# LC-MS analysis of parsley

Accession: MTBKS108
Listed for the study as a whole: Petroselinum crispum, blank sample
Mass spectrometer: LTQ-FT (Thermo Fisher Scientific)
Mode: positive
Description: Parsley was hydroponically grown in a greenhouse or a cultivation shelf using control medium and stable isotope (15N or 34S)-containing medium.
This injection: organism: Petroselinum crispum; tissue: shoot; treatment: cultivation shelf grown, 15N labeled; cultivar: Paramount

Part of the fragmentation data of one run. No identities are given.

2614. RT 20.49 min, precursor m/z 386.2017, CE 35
256.0868 34
259.0197 23
268.3013 30
269.7471 61
275.0701 23
281.7273 45
283.2667 64
294.9132 100
302.1047 21
341.7639 28
344.1903 17
376.8306 28

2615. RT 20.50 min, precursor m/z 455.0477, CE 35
349.1139 15
351.1294 5
393.1166 6
419.1483 13
437.0520 100

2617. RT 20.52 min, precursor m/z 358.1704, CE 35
208.8887 9
258.3033 14
258.9746 23
294.8944 100
340.0299 20
340.7952 47

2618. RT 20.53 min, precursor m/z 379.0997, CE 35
181.1271 13
216.9113 10
245.1303 7
247.0326 11
264.8287 3
288.9808 3
313.2494 8
325.0874 6
331.2781 3
334.9438 5
348.9785 4
361.1956 100
369.3995 5

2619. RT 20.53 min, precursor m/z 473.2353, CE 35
203.2513 6
221.0975 22
239.1918 5
253.0779 23
257.1522 10
275.0703 52
340.8102 5
369.0969 3
381.1613 6
417.1775 5
427.0921 10
437.1334 25
455.2476 100

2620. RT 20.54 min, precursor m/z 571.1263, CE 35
276.0975 7
362.9676 34
379.2232 64
395.0734 9
407.1317 9
455.0078 9
535.1533 30
553.1784 100
555.4090 9

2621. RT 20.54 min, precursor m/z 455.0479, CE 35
349.1295 16
351.1555 3
393.1630 5
419.1533 12
437.0473 100

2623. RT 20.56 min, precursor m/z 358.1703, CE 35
115.0161 6
178.7948 3
208.9084 11
258.7638 24
294.9587 100

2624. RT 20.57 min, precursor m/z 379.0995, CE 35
149.1070 6
230.9856 12
247.0868 28
273.0352 7
275.1652 9
289.1587 12
317.2064 16
318.0579 4
319.0292 6
333.2583 5
349.2294 5
361.0433 100
370.1758 6
372.9627 6

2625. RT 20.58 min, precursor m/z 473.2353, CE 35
175.1933 7
203.0025 5
221.1122 15
253.0539 19
265.1439 35
275.0411 43
295.2941 5
310.9844 4
325.2374 4
337.1730 5
369.0054 7
388.9557 4
427.2880 11
448.9258 3
455.1327 100

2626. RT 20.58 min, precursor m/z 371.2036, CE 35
133.0508 100
352.7646 5

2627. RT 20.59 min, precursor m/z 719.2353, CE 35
395.1317 43
527.1013 100
665.5429 88
672.8663 61

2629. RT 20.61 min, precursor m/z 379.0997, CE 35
145.1888 7
181.0967 6
217.1541 10
231.0311 4
246.9105 20
265.0765 4
283.0864 5
307.2482 7
333.1924 16
335.1053 5
343.3487 6
361.0992 100
370.9544 7

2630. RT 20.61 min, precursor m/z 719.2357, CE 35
361.3340 97
369.3440 44
378.9954 37
395.1485 63
481.2241 68
526.9413 100
674.9296 34
701.2437 37

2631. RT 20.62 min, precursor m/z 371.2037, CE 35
133.0301 100
352.3496 3
355.1010 3

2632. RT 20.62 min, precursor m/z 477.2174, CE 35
239.0348 100
327.2334 45
431.0664 32
435.8831 53
459.1949 65

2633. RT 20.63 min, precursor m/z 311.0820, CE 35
162.9882 23
171.1033 3
180.1622 7
180.9799 100
189.0429 5
235.1213 16
293.1181 9

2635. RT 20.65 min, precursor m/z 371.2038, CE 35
133.0148 100
352.6898 7
355.0119 4

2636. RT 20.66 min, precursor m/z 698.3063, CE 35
360.1859 70
409.0084 60
648.5129 75
680.3999 76
681.3244 100

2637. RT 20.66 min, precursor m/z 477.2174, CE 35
238.3050 21
345.2481 100
401.1176 41
458.9410 58

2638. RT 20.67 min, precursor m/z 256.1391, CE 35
238.8960 100

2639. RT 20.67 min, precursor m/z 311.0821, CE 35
130.9404 8
163.0175 23
171.1493 3
179.8584 3
180.9505 100
188.9591 6
235.0284 16
278.2396 5
293.1127 9
301.2781 6

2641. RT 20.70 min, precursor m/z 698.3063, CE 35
416.0629 49
622.6462 100

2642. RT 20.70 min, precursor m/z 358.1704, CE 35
116.9912 7
145.0547 7
175.1926 7
179.0580 100
197.0290 18
211.1167 11
213.0479 15
227.0579 19
259.9306 7
261.1107 8
295.2046 61
295.8919 68
297.0892 18
301.2942 13
312.2778 8
313.2064 9
331.3749 10
350.2981 12

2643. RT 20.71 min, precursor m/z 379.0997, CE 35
275.8817 8
333.6945 8
334.3282 4
335.9928 100
336.9363 4
362.1252 8

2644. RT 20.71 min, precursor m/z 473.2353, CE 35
134.0556 24
177.0097 15
221.1870 34
222.1173 15
265.1513 23
267.2166 9
276.2702 14
291.1909 18
296.1615 12
369.7056 100
377.0187 12
397.9916 9
428.1812 15
428.9689 38
438.2364 10
456.2424 77
457.3846 45

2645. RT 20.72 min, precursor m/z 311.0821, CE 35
130.9739 36
162.9644 30
171.0255 4
180.0767 8
180.9673 100
189.0261 7
235.1175 18
245.1774 11
272.1761 13
278.1578 18
293.2024 10
301.2226 33
302.1988 4

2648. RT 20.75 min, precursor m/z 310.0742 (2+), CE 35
130.2529 7
130.8989 89
162.9765 4
180.0661 11
181.0468 7
233.0014 3
244.9821 32
262.9683 10
271.9767 39
277.9955 50
291.0700 5
292.1590 5
300.9857 100
301.7150 4
358.2620 23
359.1264 86
385.1256 5
413.2421 12
488.1848 14
489.1299 55
542.1676 4
543.1611 14

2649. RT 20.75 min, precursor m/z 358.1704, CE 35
105.9574 10
106.9711 4
131.0969 23
132.9819 12
145.0496 7
149.0539 17
179.0814 100
197.2238 47
211.0407 25
212.8551 29
229.1594 22
235.2765 5
236.9772 15
295.2036 38
296.0532 32
297.1737 4
301.3457 10
313.0250 4
315.1237 14
322.9995 7
341.2942 96
342.0925 37

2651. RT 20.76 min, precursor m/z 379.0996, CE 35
248.0505 4
289.0784 3
299.3069 3
334.0839 19
336.0724 100
362.2358 8
